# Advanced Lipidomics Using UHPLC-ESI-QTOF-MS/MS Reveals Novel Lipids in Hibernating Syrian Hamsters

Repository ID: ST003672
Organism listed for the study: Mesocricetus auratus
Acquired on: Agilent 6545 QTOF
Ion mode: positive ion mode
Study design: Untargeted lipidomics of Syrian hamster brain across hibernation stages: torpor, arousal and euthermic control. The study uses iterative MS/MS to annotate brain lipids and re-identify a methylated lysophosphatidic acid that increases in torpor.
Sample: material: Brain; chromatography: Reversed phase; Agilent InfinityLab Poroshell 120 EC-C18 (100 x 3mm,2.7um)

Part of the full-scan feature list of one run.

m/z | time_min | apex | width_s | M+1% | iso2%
838.705 | 12.29 | 2.0e3 | 10 | - | -
708.697 | 12.31 | 8.2e3 | 4 | - | -
844.679 | 12.31 | 7.2e3 | 7 | 57 | 13
628.374 | 12.31 | 3.0e3 | 6 | 43 | -
720.697 | 12.33 | 3.2e3 | 4 | 51 | -
694.680 | 12.36 | 2.9e3 | 3 | - | -
786.637 | 12.39 | 3.9e3 | 6 | 52 | 18
1169.342 | 12.44 | 4.9e3 | 4 | 102 | -
673.573 | 12.44 | 2.1e3 | 4 | 52 | -
582.582 | 12.49 | 1.0e4 | 5 | 43 | 8
906.848 | 12.49 | 3.6e3 | 9 | 68 | 23
637.624 | 12.50 | 2.3e3 | 21 | 55 | -
708.698 | 12.50 | 4.4e3 | 4 | 51 | 14
773.644 | 12.55 | 7.9e3 | 3 | 46 | 16
1244.361 | 12.58 | 6.1e3 | 4 | 118 | 73
1243.360 | 12.58 | 4.8e3 | 4 | - | -
757.650 | 12.62 | 8.9e4 | 4 | 45 | 12
699.596 | 12.62 | 1.0e4 | 4 | 44 | 16
721.577 | 12.62 | 3.7e3 | 4 | 40 | 15
872.710 | 12.64 | 1.9e3 | 6 | 68 | 22
934.880 | 12.70 | 2.4e3 | 7 | 67 | 27
1317.380 | 12.72 | 4.2e3 | 3 | 119 | -
853.682 | 12.77 | 1.2e4 | 3 | 59 | 19
1391.396 | 12.85 | 3.0e3 | 4 | 133 | -
883.735 | 12.92 | 2.1e3 | 10 | 68 | 25
141.139 | 12.96 | 4.3e3 | 377 | - | -
665.655 | 12.99 | 2.4e3 | 21 | - | -
1465.416 | 13.00 | 2.1e3 | 4 | 136 | -
116.144 | 13.09 | 2.5e3 | 314 | - | -
911.766 | 13.25 | 3.1e3 | 10 | 65 | -
833.735 | 13.27 | 1.9e3 | 11 | 62 | -
921.749 | 13.29 | 1.7e5 | 3 | 65 | 19
880.721 | 13.29 | 1.9e4 | 3 | 61 | 20
863.694 | 13.29 | 7.3e3 | 3 | 59 | 18
885.676 | 13.29 | 6.8e3 | 3 | 58 | 21
901.649 | 13.29 | 3.1e3 | 3 | 57 | 29
821.734 | 13.41 | 1.9e3 | 10 | - | -
847.749 | 13.47 | 2.1e3 | 11 | 63 | -
939.800 | 13.52 | 2.6e3 | 19 | - | -
809.734 | 13.57 | 4.9e3 | 7 | 54 | -
768.707 | 13.57 | 2.3e3 | 7 | 49 | -
835.750 | 13.62 | 3.6e3 | 7 | 51 | -
861.765 | 13.67 | 4.0e3 | 10 | 58 | -
782.723 | 13.80 | 1.9e3 | 12 | 64 | 25
823.749 | 13.81 | 4.7e3 | 13 | 56 | 17
153.139 | 13.82 | 1.9e3 | 383 | - | -
849.765 | 13.85 | 3.1e3 | 12 | 56 | -
875.781 | 13.88 | 2.7e3 | 11 | 63 | 22
989.807 | 13.90 | 3.3e3 | 4 | 76 | 32
837.766 | 14.04 | 1.1e4 | 8 | 52 | 16
796.739 | 14.04 | 4.1e3 | 8 | 58 | -
941.827 | 14.07 | 2.7e3 | 8 | 64 | 25
915.812 | 14.07 | 2.1e3 | 12 | - | -
864.784 | 14.09 | 2.6e3 | 11 | - | -
890.800 | 14.11 | 2.1e3 | 11 | 39 | -
863.781 | 14.11 | 4.2e3 | 11 | - | -
889.796 | 14.12 | 3.4e3 | 12 | - | -
304.300 | 14.28 | 4.1e3 | 419 | - | -
810.754 | 14.30 | 2.5e3 | 12 | 60 | 22
851.781 | 14.31 | 7.2e3 | 13 | 53 | 18
877.796 | 14.33 | 2.1e3 | 15 | - | -
943.844 | 14.55 | 5.6e3 | 7 | - | -
111.092 | 14.56 | 8.2e3 | 370 | - | -
917.828 | 14.56 | 4.5e3 | 8 | 59 | -
944.847 | 14.57 | 3.9e3 | 7 | 32 | 9
891.813 | 14.57 | 4.2e3 | 8 | 56 | 26
865.797 | 14.58 | 1.4e4 | 7 | 55 | 17
824.770 | 14.60 | 4.9e3 | 8 | 53 | -
127.123 | 14.72 | 4.5e3 | 379 | - | -
402.358 | 14.81 | 2.9e3 | 419 | - | -
880.816 | 14.89 | 2.0e3 | 16 | 30 | -
139.123 | 14.91 | 6.3e3 | 368 | - | -
879.812 | 14.91 | 3.3e3 | 16 | - | -
919.843 | 15.22 | 2.0e3 | 8 | 59 | -
893.828 | 15.24 | 6.0e3 | 8 | 63 | -
852.801 | 15.27 | 2.2e3 | 8 | - | -
213.009 | 15.39 | 3.2e3 | 342 | - | -
464.358 | 15.47 | 2.3e3 | 422 | - | -
124.112 | 15.76 | 1.9e3 | 382 | - | -
880.832 | 16.00 | 2.5e3 | 9 | 59 | 23
921.859 | 16.02 | 6.6e3 | 8 | 61 | 19
110.096 | 16.06 | 3.3e3 | 366 | - | -
526.431 | 16.07 | 1.9e3 | 422 | - | -
156.138 | 16.38 | 3.0e3 | 385 | - | -
130.159 | 16.53 | 3.7e3 | 370 | - | -
170.154 | 16.61 | 5.5e3 | 382 | - | -
113.107 | 16.77 | 7.0e3 | 386 | - | -
949.890 | 16.95 | 6.9e3 | 9 | 68 | 20
908.864 | 16.96 | 2.4e3 | 9 | 67 | -
482.405 | 17.01 | 2.3e3 | 420 | - | -
125.107 | 17.02 | 1.1e4 | 430 | - | -
142.123 | 17.04 | 3.3e3 | 389 | 14 | -
138.128 | 17.10 | 2.6e3 | 383 | - | -
241.003 | 17.94 | 5.5e3 | 342 | - | -
268.999 | 17.96 | 3.6e3 | 5 | 13 | -
104.992 | 17.96 | 2.3e3 | 358 | - | -
102.128 | 17.98 | 2.8e4 | 369 | 8 | -
164.921 | 18.03 | 2.3e3 | 5 | - | -
